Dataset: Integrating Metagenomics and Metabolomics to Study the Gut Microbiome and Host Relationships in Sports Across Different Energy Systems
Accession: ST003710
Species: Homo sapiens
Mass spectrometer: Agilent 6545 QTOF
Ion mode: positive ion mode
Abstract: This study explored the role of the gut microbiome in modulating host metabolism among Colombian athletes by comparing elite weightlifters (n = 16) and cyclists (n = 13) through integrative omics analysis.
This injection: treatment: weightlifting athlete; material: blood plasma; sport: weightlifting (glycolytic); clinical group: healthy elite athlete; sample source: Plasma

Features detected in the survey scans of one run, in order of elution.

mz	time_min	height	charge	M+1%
281.051	13.35	2.7e3	-	-
486.381	13.35	2.2e3	-	-
822.538	13.35	2.2e3	1	54
421.332	13.36	2.1e3	-	-
461.325	13.36	1.8e3	-	-
121.040	13.36	1.6e3	-	-
472.327	13.36	1.3e3	-	-
437.347	13.36	1.2e3	-	-
644.494	13.38	3.6e3	1	48
285.243	13.38	2.5e3	-	-
820.590	13.38	1.8e3	-	-
165.091	13.38	1.4e3	-	-
123.117	13.38	1.3e3	-	-
165.055	13.38	1.3e3	-	-
383.204	13.40	3.2e3	-	-
820.602	13.40	2.0e3	-	-
75.953	13.40	1.4e3	-	-
650.476	13.40	1.3e3	-	-
57.070	13.40	1.3e3	-	-
336.327	13.41	7.4e3	-	-
224.128	13.41	4.7e3	-	-
376.319	13.41	3.6e3	1	40
529.350	13.41	3.0e3	-	-
282.280	13.41	2.6e3	-	-
319.300	13.41	2.3e3	-	-
468.443	13.43	4.7e3	-	-
776.573	13.43	3.2e3	-	-
386.382	13.43	1.8e3	-	-
508.339	13.43	1.7e3	-	-
468.391	13.43	1.7e3	-	-
886.495	13.43	1.6e3	-	-
431.353	13.43	1.2e3	-	-
118.097	13.43	1.2e3	-	-
502.330	13.45	1.5e3	-	-
752.561	13.45	1.4e3	-	-
478.352	13.45	1.3e3	-	-
718.578	13.45	1.2e3	-	-
592.471	13.46	2.5e3	1	54
416.367	13.46	1.5e3	-	-
600.400	13.46	1.5e3	-	-
862.506	13.46	1.4e3	-	-
546.448	13.46	1.2e3	-	-
732.605	13.48	2.5e3	1	49
756.608	13.48	1.4e3	-	-
503.334	13.50	3.7e3	1	45
219.175	13.50	3.3e3	-	-
583.325	13.50	3.3e3	1	56
93.956	13.50	2.0e3	-	-
177.127	13.50	1.8e3	-	-
445.332	13.50	1.5e3	-	-
101.060	13.50	1.4e3	-	-
468.420	13.50	1.3e3	-	-
572.370	13.51	4.9e3	1	29
157.123	13.51	2.9e3	-	-
167.107	13.51	2.5e3	-	-
287.222	13.51	2.4e3	-	-
131.086	13.51	1.8e3	-	-
419.317	13.51	1.4e3	-	-
74.938	13.51	1.3e3	-	-
688.522	13.53	3.7e3	-	-
97.102	13.53	3.3e3	-	-
55.054	13.53	1.9e3	-	-
309.224	13.53	1.8e3	-	-
355.070	13.53	1.8e3	-	-
122.054	13.53	1.5e3	-	-
203.127	13.53	1.5e3	-	-
819.609	13.53	1.3e3	-	-
866.522	13.53	1.3e3	-	-
754.571	13.53	1.2e3	-	-
507.365	13.55	3.6e3	1	30
135.117	13.55	1.8e3	-	-
736.520	13.55	1.7e3	-	-
467.372	13.55	1.7e3	-	-
98.972	13.55	1.6e3	-	-
150.027	13.55	1.5e3	-	-
212.237	13.55	1.5e3	-	-
719.573	13.55	1.4e3	-	-
235.205	13.55	1.3e3	-	-
81.070	13.55	1.3e3	-	-
896.452	13.55	1.2e3	-	-
887.506	13.55	1.2e3	-	-
505.351	13.56	7.8e3	1	41
644.495	13.56	5.6e3	1	33
228.233	13.56	3.7e3	-	-
223.170	13.56	3.4e3	-	-
282.280	13.56	3.1e3	-	-
468.344	13.56	1.9e3	-	-
521.320	13.56	1.7e3	-	-
450.319	13.58	2.9e3	-	-
163.075	13.58	2.2e3	-	-
692.494	13.58	2.0e3	-	-
105.034	13.58	1.7e3	-	-
488.312	13.58	1.6e3	-	-
719.536	13.58	1.4e3	-	-
865.484	13.58	1.2e3	-	-
798.631	13.58	1.2e3	-	-
716.519	13.59	1.5e3	-	-
600.468	13.61	5.9e3	1	33
199.170	13.61	5.1e3	-	-
772.618	13.61	2.5e3	-	-
648.468	13.61	2.1e3	-	-
274.181	13.61	1.2e3	-	-
552.402	13.63	4.0e3	1	41
344.317	13.63	2.2e3	-	-
602.429	13.63	1.8e3	2	102
480.334	13.63	1.3e3	-	-
585.376	13.63	1.3e3	-	-
161.096	13.63	1.2e3	-	-
556.442	13.64	7.2e3	1	31
796.585	13.64	2.5e3	-	-
574.265	13.64	2.4e3	-	-
579.220	13.64	2.0e3	-	-
604.443	13.64	1.9e3	-	-
858.494	13.64	1.7e3	-	-
560.415	13.64	1.3e3	-	-
865.494	13.64	1.3e3	-	-
866.529	13.64	1.3e3	-	-
824.561	13.66	2.0e3	-	-
346.009	13.66	1.8e3	-	-
580.417	13.68	3.5e3	2	60
512.414	13.69	7.8e3	1	26
532.374	13.69	4.8e3	1	43
530.359	13.69	2.5e3	-	-
788.665	13.69	2.4e3	-	-
785.706	13.69	1.4e3	-	-
77.941	13.71	6.0e3	-	-
129.018	13.71	3.4e3	-	-
561.415	13.71	3.1e3	-	-
185.081	13.71	2.3e3	-	-
584.438	13.71	1.4e3	-	-
854.463	13.71	1.2e3	-	-
481.351	13.73	7.4e3	-	-
468.390	13.73	7.4e3	1	24
399.326	13.73	5.4e3	-	-
558.404	13.73	4.6e3	2	42
425.216	13.73	4.0e3	-	-
139.003	13.73	3.3e3	-	-
111.008	13.73	2.7e3	-	-
451.364	13.73	2.6e3	-	-
339.271	13.73	2.1e3	-	-
770.569	13.73	2.0e3	-	-
718.578	13.73	1.8e3	-	-
177.113	13.73	1.7e3	-	-
754.575	13.73	1.6e3	-	-
522.355	13.73	1.6e3	-	-
628.464	13.73	1.4e3	-	-
380.316	13.73	1.3e3	-	-
828.552	13.73	1.3e3	-	-
478.349	13.73	1.2e3	-	-
568.458	13.74	3.1e3	-	-
125.000	13.74	2.3e3	-	-
123.117	13.74	2.0e3	-	-
283.263	13.74	1.7e3	-	-
516.389	13.74	1.3e3	-	-
73.945	13.74	1.2e3	-	-
424.364	13.76	5.4e3	1	30
319.299	13.76	5.2e3	-	-
538.387	13.76	4.9e3	1	43
407.337	13.76	4.1e3	-	-
479.371	13.76	3.2e3	-	-
59.931	13.76	2.2e3	-	-
114.091	13.76	1.3e3	-	-
882.579	13.76	1.2e3	-	-
363.311	13.78	7.3e3	1	31
536.391	13.78	4.7e3	2	51
280.264	13.78	4.0e3	1	26
107.049	13.78	4.0e3	-	-
297.242	13.78	2.1e3	-	-
341.268	13.78	1.7e3	-	-
101.948	13.78	1.6e3	-	-
924.488	13.78	1.4e3	-	-
205.122	13.78	1.3e3	-	-
230.248	13.78	1.2e3	-	-
96.938	13.78	1.2e3	-	-
386.232	13.79	5.0e3	-	-
263.237	13.79	2.5e3	-	-
577.408	13.79	1.9e3	-	-
838.555	13.79	1.8e3	-	-
151.097	13.79	1.6e3	-	-
689.561	13.79	1.4e3	-	-
769.555	13.79	1.4e3	-	-
222.113	13.81	1.8e3	-	-
419.316	13.81	1.6e3	-	-
792.628	13.81	1.4e3	-	-
617.476	13.81	1.3e3	-	-
514.377	13.83	3.1e3	2	55
489.356	13.83	2.0e3	-	-
102.092	13.83	1.7e3	-	-
502.330	13.83	1.6e3	-	-
799.539	13.83	1.4e3	-	-
890.524	13.83	1.3e3	-	-
627.535	13.83	1.2e3	-	-
340.356	13.83	1.2e3	-	-
920.454	13.84	2.7e3	-	-
459.306	13.84	2.0e3	-	-
864.490	13.84	1.9e3	-	-
62.929	13.84	1.9e3	-	-
431.351	13.84	1.6e3	-	-
702.536	13.84	1.4e3	-	-
887.512	13.84	1.3e3	-	-
